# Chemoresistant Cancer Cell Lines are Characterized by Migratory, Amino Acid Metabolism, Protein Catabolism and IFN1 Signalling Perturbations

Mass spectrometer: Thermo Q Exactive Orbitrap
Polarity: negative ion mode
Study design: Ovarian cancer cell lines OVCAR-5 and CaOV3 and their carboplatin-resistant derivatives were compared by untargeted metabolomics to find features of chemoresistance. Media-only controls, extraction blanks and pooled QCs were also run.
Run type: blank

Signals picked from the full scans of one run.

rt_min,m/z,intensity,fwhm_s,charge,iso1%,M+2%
18.32,160.931,1.2e5,4,-,-,-
18.34,452.331,5.7e5,183,-,-,-
18.34,156.952,3.3e5,33,-,-,-
18.34,205.806,1.8e5,6,-,-,-
18.34,134.854,1.8e5,14,-,-,-
18.34,287.797,1.6e5,33,-,-,-
18.34,305.869,1.3e5,24,-,-,-
18.34,205.795,1.2e5,5,-,-,-
18.37,116.974,1.8e5,13,-,-,-
18.37,100.964,1.6e5,6,-,-,-
18.37,134.880,1.4e5,12,-,-,-
18.37,132.884,1.1e5,7,-,-,-
18.37,115.003,1.0e5,27,-,-,-
18.38,222.885,8.7e5,66,-,-,-
18.38,205.812,3.5e5,99,-,-,-
18.38,190.891,1.3e5,7,-,-,-
18.38,222.804,1.2e5,24,-,-,-
18.40,116.950,2.6e5,17,-,-,-
18.40,183.965,1.4e5,12,-,-,-
18.40,336.794,1.3e5,7,-,-,-
18.40,235.170,1.2e5,7,-,-,-
18.41,267.747,1.9e5,16,-,-,-
18.41,296.780,1.5e5,26,-,-,-
18.41,196.883,1.2e5,16,-,-,-
18.43,289.901,2.0e5,36,-,-,-
18.43,129.055,1.4e5,42,-,-,-
18.44,282.887,7.0e5,62,-,-,-
18.44,97.984,6.2e5,27,-,-,-
18.44,322.841,3.8e5,51,-,-,-
18.44,116.968,3.0e5,15,-,-,-
18.44,384.841,1.8e5,25,-,-,-
18.44,696.623,1.6e5,6,-,-,-
18.44,160.967,1.5e5,5,-,-,-
18.44,160.927,1.5e5,5,-,-,-
18.44,112.985,1.4e5,15,-,-,-
18.46,256.236,1.8e5,7,-,-,-
18.46,132.878,1.5e5,15,-,-,-
18.46,176.071,1.4e5,13,-,-,-
18.47,520.755,6.2e5,44,-,-,-
18.47,204.838,4.9e5,164,-,-,-
18.47,96.989,2.2e5,16,-,-,-
18.47,361.864,1.5e5,8,-,-,-
18.47,682.712,1.2e5,6,-,-,-
18.49,637.687,3.1e5,13,-,-,-
18.49,482.799,2.5e5,57,-,-,-
18.49,307.866,2.0e5,28,-,-,-
18.49,722.664,1.9e5,36,-,-,-
18.49,221.890,1.7e5,29,-,-,-
18.50,117.963,5.5e5,55,-,-,-
18.50,159.965,2.5e5,32,-,-,-
18.50,266.010,1.6e5,32,-,-,-
18.50,606.683,1.6e5,10,-,-,-
18.50,194.907,1.5e5,25,-,-,-
18.50,244.893,1.4e5,8,-,-,-
18.50,158.851,1.0e5,5,-,-,-
18.52,422.797,4.3e5,45,-,-,-
18.52,360.797,4.2e5,36,-,-,-
18.52,660.664,1.5e5,8,-,-,-
18.53,118.964,3.9e5,59,-,-,-
18.53,487.750,3.1e5,13,-,-,-
18.53,525.707,2.0e5,10,-,-,-
18.53,434.735,1.9e5,7,-,-,-
18.53,302.858,1.7e5,27,-,-,-
18.53,163.950,1.4e5,10,-,-,-
18.53,292.811,1.3e5,5,-,-,-
18.53,121.029,1.0e5,6,-,-,-
18.55,458.755,4.4e5,42,-,-,-
18.55,460.753,2.0e5,33,-,-,-
18.55,394.780,1.9e5,11,-,-,-
18.55,174.924,1.7e5,13,-,-,-
18.55,156.919,1.5e5,32,-,-,-
18.55,539.730,1.5e5,19,-,-,-
18.55,216.891,1.4e5,23,-,-,-
18.56,476.727,7.0e5,36,-,-,-
18.56,205.864,3.1e5,8,-,-,-
18.56,160.972,3.0e5,9,-,-,-
18.56,116.973,3.0e5,8,-,-,-
18.56,402.814,2.9e5,28,-,-,-
18.56,354.827,2.7e5,28,-,-,-
18.56,160.931,2.6e5,7,-,-,-
18.56,614.639,2.5e5,36,-,-,-
18.56,575.685,2.4e5,12,-,-,-
18.56,205.805,2.3e5,5,-,-,-
18.56,316.793,2.2e5,61,-,-,-
18.56,134.882,1.9e5,9,-,-,-
18.56,874.556,1.9e5,16,-,-,-
18.56,132.884,1.8e5,6,-,-,-
18.56,183.965,1.8e5,29,-,-,-
18.56,203.797,1.6e5,9,-,-,-
18.56,287.902,1.4e5,18,-,-,-
18.56,105.939,1.3e5,24,-,-,-
18.58,218.913,7.1e5,49,-,-,-
18.58,620.711,5.0e5,33,-,-,-
18.58,612.640,4.5e5,34,-,-,-
18.58,460.817,3.9e5,44,-,-,-
18.58,278.851,3.8e5,45,-,-,-
18.58,244.931,3.3e5,46,-,-,-
18.58,522.753,2.7e5,43,-,-,-
18.58,203.868,2.4e5,10,-,-,-
18.58,478.726,2.0e5,8,-,-,-
18.58,478.763,2.0e5,12,-,-,-
18.58,416.764,1.9e5,22,-,-,-
18.58,182.910,1.6e5,49,-,-,-
18.58,184.929,1.6e5,28,-,-,-
18.58,339.818,1.5e5,23,-,-,-
18.60,242.894,7.9e5,44,-,-,-
18.60,162.953,6.8e5,49,-,-,-
18.60,256.869,6.5e5,45,-,-,-
18.60,362.859,6.4e5,37,-,-,-
18.60,467.773,2.3e5,21,-,-,-
18.60,238.897,2.0e5,38,-,-,-
18.60,141.979,1.7e5,35,-,-,-
18.60,234.847,1.5e5,31,-,-,-
18.61,382.843,6.3e5,46,-,-,-
18.61,98.949,5.2e5,42,-,-,-
18.61,576.683,3.9e5,36,-,-,-
18.61,486.751,3.8e5,21,-,-,-
18.61,375.776,2.3e5,24,-,-,-
18.61,296.823,2.0e5,27,-,-,-
18.61,622.709,1.9e5,30,-,-,-
18.61,134.876,1.8e5,10,-,-,-
18.61,528.743,1.8e5,5,-,-,-
18.61,280.825,1.4e5,9,-,-,-
18.63,698.686,6.5e5,35,-,-,-
18.63,514.681,5.7e5,34,-,-,-
18.63,240.856,5.6e5,40,-,-,-
18.63,210.881,3.6e5,38,-,-,-
18.63,378.769,3.2e5,20,-,-,-
18.63,558.710,2.7e5,41,-,-,-
18.63,582.755,1.9e5,57,-,-,-
18.63,587.706,1.8e5,15,-,-,-
18.63,296.839,1.4e5,23,-,-,-
18.63,194.876,1.3e5,18,-,-,-
18.64,738.639,5.8e5,33,-,-,-
18.64,700.684,4.4e5,30,-,-,-
18.64,440.770,4.4e5,35,-,-,-
18.64,537.730,3.8e5,33,-,-,-
18.64,116.967,3.0e5,15,-,-,-
18.64,205.800,1.7e5,8,-,-,-
18.64,92.067,1.3e5,55,-,-,-
18.64,376.808,1.3e5,11,-,-,-
18.66,600.728,7.9e5,25,-,-,-
18.66,736.642,7.3e5,29,-,-,-
18.66,798.642,5.6e5,29,-,-,-
18.66,496.711,5.2e5,46,-,-,-
18.66,414.765,4.7e5,46,-,-,-
18.66,392.783,4.6e5,30,-,-,-
18.66,299.864,4.0e5,29,-,-,-
18.66,720.667,3.3e5,14,-,-,-
18.66,540.726,2.9e5,38,-,-,-
18.66,160.927,2.3e5,15,-,-,-
18.66,468.772,2.1e5,16,-,-,-
18.66,524.707,2.0e5,15,-,-,-
18.66,812.554,2.0e5,27,-,-,-
18.66,650.596,1.6e5,26,-,-,-
18.66,462.815,1.4e5,23,-,-,-
18.67,574.684,7.5e5,35,-,-,-
18.67,676.639,5.1e5,33,-,-,-
18.67,160.935,3.5e5,56,-,-,-
18.67,774.597,3.1e5,37,-,-,-
18.67,836.596,2.8e5,28,-,-,-
18.67,605.685,2.1e5,29,-,-,-
18.67,95.981,2.1e5,47,-,-,-
18.67,318.791,2.0e5,24,-,-,-
18.67,220.898,1.8e5,35,-,-,-
18.67,293.830,1.6e5,36,-,-,-
18.67,384.700,1.5e5,5,-,-,-
18.67,180.813,1.5e5,56,-,-,-
18.67,652.594,1.5e5,13,-,-,-
18.67,475.729,1.2e5,7,-,-,-
18.69,134.916,6.2e5,22,-,-,-
18.69,261.909,4.0e5,47,-,-,-
18.69,116.951,3.2e5,17,-,-,-
18.69,160.960,3.0e5,44,-,-,-
18.69,203.814,3.0e5,93,-,-,-
18.69,505.729,2.9e5,29,-,-,-
18.69,838.596,2.8e5,38,-,-,-
18.69,160.967,2.4e5,5,-,-,-
18.69,100.964,2.3e5,34,-,-,-
18.69,115.975,2.2e5,27,-,-,-
18.69,114.056,2.0e5,25,-,-,-
18.69,372.783,1.7e5,12,-,-,-
18.69,105.939,1.3e5,30,-,-,-
18.70,272.827,4.3e5,11,-,-,-
18.70,712.597,3.6e5,25,-,-,-
18.70,714.595,2.5e5,21,-,-,-
18.70,455.751,2.1e5,6,-,-,-
18.70,217.919,1.9e5,46,-,-,-
18.70,660.666,1.9e5,12,-,-,-
18.70,134.970,1.8e5,43,-,-,-
18.70,516.682,1.4e5,26,-,-,-
18.72,172.925,8.1e5,46,-,-,-
18.72,96.960,5.7e5,23,-,-,-
18.72,140.979,5.6e5,62,-,-,-
18.72,437.776,4.0e5,33,-,-,-
18.72,596.666,2.5e5,31,-,-,-
18.72,898.597,2.2e5,20,-,-,-
18.72,499.776,2.1e5,37,-,-,-
18.72,502.771,1.8e5,39,-,-,-
18.72,200.911,1.6e5,6,-,-,-
